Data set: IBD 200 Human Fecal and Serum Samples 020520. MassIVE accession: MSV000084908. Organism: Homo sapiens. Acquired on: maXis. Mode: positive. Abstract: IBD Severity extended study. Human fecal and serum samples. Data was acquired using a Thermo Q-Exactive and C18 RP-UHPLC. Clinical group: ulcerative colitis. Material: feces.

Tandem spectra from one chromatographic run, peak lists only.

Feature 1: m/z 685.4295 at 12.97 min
strong (>30%): 685.438
medium (5-30%): 216.924 226.950 683.630
weak (<5%): 80.948 123.042 137.053 158.964 164.081 179.073 218.918 323.146 362.918 410.861

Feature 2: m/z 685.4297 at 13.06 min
strong (>30%): 685.437
medium (5-30%): 226.952
weak (<5%): 90.976 158.964 175.040 193.086 200.950 216.922 218.918 225.074 253.105 265.111 309.188 683.616

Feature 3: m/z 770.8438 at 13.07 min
strong (>30%): 226.951 362.926
medium (5-30%): 90.977 158.964 200.951 227.956 294.937 336.924 430.914 498.891
weak (<5%): 223.098 431.930 436.977 768.623

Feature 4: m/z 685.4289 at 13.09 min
strong (>30%): 685.435
medium (5-30%): 226.950
weak (<5%): 123.039 137.056 158.963 163.002 181.082 200.951 216.925 218.920 237.111 342.864 362.929 683.620

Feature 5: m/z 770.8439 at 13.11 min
strong (>30%): 226.951 362.926
medium (5-30%): 90.977 158.964 200.952 294.939 336.929 430.913 498.902
weak (<5%): 227.954 404.914 431.918 472.901 566.889

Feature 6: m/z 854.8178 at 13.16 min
strong (>30%): 158.964 226.951 378.918 446.902 514.895
medium (5-30%): 90.977 200.953 242.941 310.929 362.922 430.916 472.906 582.881 650.865

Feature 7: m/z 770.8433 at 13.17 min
strong (>30%): 226.952 362.927
medium (5-30%): 158.964 294.940 430.913
weak (<5%): 90.977 200.952 227.958 363.933 498.899 566.885

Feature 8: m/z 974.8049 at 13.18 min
strong (>30%): 226.952 362.928 430.913 498.900 566.890
medium (5-30%): 90.976 158.965 294.940 363.929 431.923 634.874 702.867 770.850
weak (<5%): 567.895

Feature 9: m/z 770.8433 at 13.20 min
strong (>30%): 226.951 362.927
medium (5-30%): 158.964 430.913 498.901
weak (<5%): 90.978 200.950 227.952 294.938 363.932 431.910 566.888 634.872

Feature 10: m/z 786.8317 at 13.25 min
strong (>30%): 226.951 310.925 378.915 446.901
medium (5-30%): 158.966 200.951 306.893 308.891 336.930 430.917 442.865 444.866 514.894 582.883

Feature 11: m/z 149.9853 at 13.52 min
strong (>30%): 67.935
medium (5-30%): 68.935 71.931 72.936 83.928

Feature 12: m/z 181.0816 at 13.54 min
strong (>30%): 55.935 56.942 72.938 97.968
medium (5-30%): 53.939 70.959 84.938 99.935 100.932 113.964 115.981 118.941 128.937 141.958
